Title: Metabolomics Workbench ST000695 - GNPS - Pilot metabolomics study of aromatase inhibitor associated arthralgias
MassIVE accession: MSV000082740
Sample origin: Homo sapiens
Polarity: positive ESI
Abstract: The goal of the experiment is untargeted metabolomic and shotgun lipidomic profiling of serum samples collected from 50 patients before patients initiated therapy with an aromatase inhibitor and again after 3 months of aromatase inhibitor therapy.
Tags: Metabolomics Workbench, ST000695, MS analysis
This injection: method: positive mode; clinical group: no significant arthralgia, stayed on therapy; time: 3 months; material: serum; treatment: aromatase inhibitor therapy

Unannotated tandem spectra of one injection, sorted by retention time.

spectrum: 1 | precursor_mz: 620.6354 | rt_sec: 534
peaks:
254.2850 [9]
266.2846 [213]
284.2946 [43]
319.2617 [14]
325.3193 [9]
354.3696 [92]
525.2107 [29]
525.2245 [15]
537.2578 [10]
555.2594 [13]
555.2858 [12]
602.6236 [278]
603.5825 [18]
620.6334 [999]

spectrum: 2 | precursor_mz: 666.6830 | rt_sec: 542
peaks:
59.0641 [263]
265.2649 [70]
278.2838 [149]
279.2841 [54]
298.3031 [185]
311.2971 [60]
347.1576 [120]
369.3368 [41]
369.3525 [158]
441.2962 [67]
621.3152 [160]
631.5632 [45]
647.4484 [481]
648.6534 [999]
648.6912 [472]

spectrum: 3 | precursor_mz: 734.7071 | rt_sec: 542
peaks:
59.0637 [55]
184.0738 [116]
261.2216 [11]
267.2938 [12]
308.2884 [12]
435.3449 [125]
437.3499 [47]
437.3691 [109]
439.3811 [97]
461.3661 [18]
463.3686 [21]
463.3853 [49]
489.3889 [35]
517.4064 [12]
517.4265 [19]
519.4276 [29]
545.4485 [14]
547.4606 [33]
547.4940 [14]
573.4818 [38]
573.4962 [41]
601.5170 [77]
611.1134 [13]
617.6301 [34]
627.2552 [18]
634.6537 [18]
635.6322 [16]
635.6570 [106]
658.6403 [30]
699.5883 [23]
699.6157 [34]
717.5723 [9]
717.6101 [9]
717.6346 [14]
717.6460 [47]
734.7084 [999]

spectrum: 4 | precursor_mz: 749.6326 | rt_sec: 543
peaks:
59.0616 [39]
264.2689 [228]
614.6129 [40]
632.6296 [999]
650.6163 [32]
650.6440 [198]

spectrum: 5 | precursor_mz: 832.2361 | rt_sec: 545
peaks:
147.0653 [9]
184.0715 [28]
221.0827 [28]
267.0020 [9]
281.0511 [63]
295.1088 [11]
299.0580 [20]
341.0160 [31]
355.0692 [241]
400.9799 [13]
400.9985 [9]
415.0337 [22]
429.0861 [47]
503.1067 [42]
577.1367 [27]
600.5135 [11]
649.5394 [13]
773.5074 [15]
815.2238 [10]
832.2385 [999]

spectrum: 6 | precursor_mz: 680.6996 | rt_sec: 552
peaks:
59.0625 [39]
367.3353 [38]
369.3460 [42]
439.1996 [48]
495.2656 [208]
551.3270 [301]
607.3907 [382]
645.5687 [31]
662.6569 [33]
662.6794 [37]
663.4507 [999]
678.4120 [33]
680.6962 [253]

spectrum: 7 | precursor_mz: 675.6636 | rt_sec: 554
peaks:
360.3520 [581]
640.6269 [999]
658.6397 [33]
675.6638 [191]

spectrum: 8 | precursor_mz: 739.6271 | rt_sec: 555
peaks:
59.0622 [70]
80.9510 [14]
197.0008 [28]
522.4556 [16]
549.4792 [11]
556.5084 [22]
680.5762 [18]
680.6158 [133]
681.5652 [52]
681.6256 [110]
704.5911 [18]
721.6238 [12]
722.5870 [12]
739.6327 [999]

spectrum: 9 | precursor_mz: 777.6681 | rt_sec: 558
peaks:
59.0640 [87]
120.0676 [12]
195.0328 [48]
356.0692 [13]
641.6041 [27]
641.6467 [54]
660.6422 [61]
660.6815 [46]
777.6632 [999]

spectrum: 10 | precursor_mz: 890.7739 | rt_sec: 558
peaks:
232.9912 [48]
261.2190 [37]
573.4871 [271]
575.5000 [183]
577.5146 [127]
590.4819 [60]
591.4907 [113]
592.5059 [36]
593.5000 [55]
599.4973 [145]
601.5124 [343]
603.5327 [90]
696.5880 [27]
837.7178 [29]
837.7359 [33]
855.7358 [887]
872.7827 [41]
873.7468 [73]
890.7720 [999]

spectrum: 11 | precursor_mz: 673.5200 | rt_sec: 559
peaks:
195.0370 [60]
358.3400 [457]
479.3149 [132]
638.6055 [999]
638.6285 [570]
640.6218 [85]
656.5945 [43]

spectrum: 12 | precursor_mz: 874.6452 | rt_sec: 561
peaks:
217.0177 [404]
680.6161 [999]
874.6456 [900]

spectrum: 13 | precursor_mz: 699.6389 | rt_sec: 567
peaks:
59.0640 [127]
195.0307 [10]
221.0867 [6]
341.3069 [39]
412.3437 [8]
412.3602 [24]
429.3720 [33]
440.3787 [23]
482.4100 [35]
505.4339 [36]
552.5035 [17]
601.5092 [59]
664.5952 [93]
682.5748 [168]
682.6697 [31]
699.6377 [999]

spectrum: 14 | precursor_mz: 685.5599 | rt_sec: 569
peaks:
317.2051 [326]
369.2003 [137]
369.3533 [537]
370.3593 [999]
429.0845 [37]
650.5905 [136]
650.6159 [136]
668.6073 [138]
683.3165 [186]

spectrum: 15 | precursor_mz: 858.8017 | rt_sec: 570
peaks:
195.0358 [40]
547.4676 [999]
549.4841 [396]
559.4362 [33]
561.4445 [43]
573.4895 [86]
575.5010 [322]
599.5043 [111]
601.5123 [82]
841.6818 [310]
858.7961 [411]

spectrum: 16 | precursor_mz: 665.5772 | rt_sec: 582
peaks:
203.1838 [298]
279.2846 [262]
296.3360 [631]
297.2320 [271]
297.2502 [180]
369.3427 [403]
369.3518 [769]
383.3261 [205]
496.2665 [117]
630.5335 [526]
647.6605 [400]
647.7055 [999]
648.5265 [400]

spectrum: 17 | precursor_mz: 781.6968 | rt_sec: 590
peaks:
59.0624 [87]
146.9788 [10]
184.0724 [11]
184.0797 [27]
223.0393 [8]
224.0501 [16]
467.4197 [51]
494.3471 [18]
506.4352 [18]
576.5150 [25]
592.5654 [13]
598.4913 [58]
598.5514 [26]
722.4802 [109]
722.5593 [43]
746.6201 [29]
764.6225 [7]
764.6498 [7]
781.6959 [999]

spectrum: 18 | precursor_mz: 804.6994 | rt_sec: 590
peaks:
184.0720 [7]
261.2211 [7]
266.2844 [11]
311.2556 [7]
505.4211 [41]
505.4539 [8]
507.4358 [154]
509.4602 [47]
517.4219 [12]
519.4355 [69]
521.4438 [22]
522.5209 [106]
531.4337 [27]
533.4561 [81]
535.4602 [16]
535.4745 [6]
540.5362 [51]
545.4526 [66]
547.4696 [74]
548.5383 [15]
549.4756 [6]
559.4668 [47]
561.4880 [50]
573.4846 [43]
575.5068 [39]
587.5036 [65]
589.5103 [24]
599.4930 [8]
601.5109 [24]
603.5242 [19]
621.4826 [16]
745.4742 [12]
769.6705 [13]
786.7650 [47]
787.6833 [23]
804.6980 [999]

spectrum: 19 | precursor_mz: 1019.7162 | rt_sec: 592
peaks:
116.9662 [61]
195.0350 [930]
698.5057 [31]
698.5200 [129]
849.6754 [34]
1019.7158 [999]

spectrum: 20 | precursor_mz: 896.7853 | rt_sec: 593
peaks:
597.4849 [240]
598.4879 [768]
599.4915 [999]
600.5035 [506]
601.5061 [490]
861.7142 [63]
879.7292 [792]

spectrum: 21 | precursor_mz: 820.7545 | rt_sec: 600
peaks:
262.2246 [46]
286.2449 [44]
519.4344 [139]
520.4428 [467]
521.4478 [730]
522.4563 [708]
523.4625 [999]
524.4752 [420]
525.4767 [378]
545.4517 [180]
546.4570 [501]
547.4609 [928]
548.4741 [486]
549.4762 [652]
550.4890 [124]
551.4925 [132]
573.4860 [145]
574.4880 [588]
575.4882 [917]
576.5024 [366]
577.5046 [501]
578.5227 [77]
579.5176 [70]
601.5152 [81]
602.5178 [282]
603.5224 [494]
604.5331 [87]
605.5396 [101]
785.6840 [59]
803.7006 [518]
818.0897 [87]

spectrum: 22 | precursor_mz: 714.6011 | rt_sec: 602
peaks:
135.1203 [32]
147.1178 [45]
149.1319 [33]
175.1502 [54]
235.2454 [78]
367.3306 [128]
369.3526 [999]
385.3474 [368]
579.4885 [49]
714.6082 [876]

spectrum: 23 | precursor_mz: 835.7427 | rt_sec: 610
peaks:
59.0637 [62]
184.0724 [14]
211.2032 [7]
219.2256 [6]
239.2385 [7]
263.2345 [7]
313.2661 [24]
521.4618 [102]
523.4694 [112]
523.4970 [9]
534.4639 [10]
535.4511 [6]
536.4542 [8]
537.4928 [10]
538.4832 [7]
538.4991 [8]
539.4963 [7]
547.4686 [113]
548.4714 [8]
549.4853 [96]
560.4835 [22]
561.4944 [10]
562.4796 [21]
563.4948 [9]
564.4998 [16]
575.5015 [135]
576.4926 [27]
577.5075 [16]
577.5270 [51]
578.4944 [10]
603.5285 [45]
776.5927 [8]
800.7898 [8]
817.7301 [6]
817.8348 [6]
835.7433 [999]

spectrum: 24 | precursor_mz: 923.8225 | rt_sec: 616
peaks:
203.1790 [43]
269.2250 [42]
287.2359 [69]
288.2401 [30]
313.2613 [32]
337.2735 [54]
339.2887 [73]
340.2920 [40]
575.5009 [151]
576.5034 [248]
599.5001 [41]
600.5037 [78]
601.5168 [541]
602.5204 [999]
603.5306 [115]
604.5356 [214]
623.4997 [193]
624.5036 [375]
625.5165 [185]
626.5195 [405]
628.5366 [43]
649.5167 [65]
650.5178 [173]
888.7460 [45]
906.7587 [607]
920.8175 [48]

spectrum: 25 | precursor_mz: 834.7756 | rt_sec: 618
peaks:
535.4710 [550]
537.4856 [933]
547.4678 [127]
549.4855 [320]
561.4861 [999]
563.5013 [472]
575.5009 [933]
577.5159 [97]
589.5182 [210]
603.5343 [30]
817.7226 [60]

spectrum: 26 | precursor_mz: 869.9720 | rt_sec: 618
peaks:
184.0758 [65]
265.2652 [52]
535.4616 [436]
537.4852 [718]
549.4772 [112]
549.4960 [112]
561.4818 [999]
563.4967 [399]
572.5726 [57]
572.5912 [172]
575.5015 [814]
579.5341 [154]
589.5179 [78]
598.5800 [39]
811.6152 [228]
852.7076 [93]

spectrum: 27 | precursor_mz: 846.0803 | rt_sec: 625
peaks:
257.2248 [76]
369.3432 [762]
546.5484 [999]
547.4686 [888]
548.5703 [890]
576.5110 [228]
787.6086 [933]

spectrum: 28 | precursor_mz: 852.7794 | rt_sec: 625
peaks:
240.2374 [7]
315.2711 [7]
549.4849 [9]
550.4927 [33]
551.4928 [62]
552.4973 [108]
553.5078 [94]
554.5095 [87]
555.5102 [45]
575.4969 [12]
576.5070 [61]
577.5067 [139]
578.5080 [218]
579.5137 [160]
580.5276 [51]
581.5246 [39]
604.5340 [9]
605.5410 [14]
606.5401 [22]
607.5466 [23]
835.6853 [7]
835.7488 [8]
852.7775 [999]

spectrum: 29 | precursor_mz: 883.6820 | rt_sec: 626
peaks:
239.2372 [82]
245.2319 [34]
247.2418 [39]
263.2366 [117]
265.2513 [113]
313.2697 [40]
313.2809 [84]
319.2651 [43]
337.2715 [38]
339.2870 [81]
527.4871 [76]
545.5024 [48]
573.4879 [59]
573.6694 [115]
575.4986 [908]
577.0482 [33]
577.5142 [841]
578.5233 [45]
599.4955 [34]
599.5950 [101]
601.5135 [999]
603.5293 [477]
605.1076 [40]
839.7418 [48]
857.7473 [96]
857.7677 [34]
865.7799 [65]
874.7757 [120]

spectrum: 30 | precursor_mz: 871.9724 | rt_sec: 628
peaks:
250.2608 [158]
265.2678 [271]
572.5660 [558]
572.5897 [359]
573.4804 [319]
573.5098 [160]
574.4862 [999]
575.5006 [80]
576.4925 [440]
576.5286 [160]
577.5202 [240]
598.5066 [163]
598.5860 [326]
599.4962 [245]
600.5886 [82]
813.6526 [190]
854.7377 [487]
854.8188 [439]
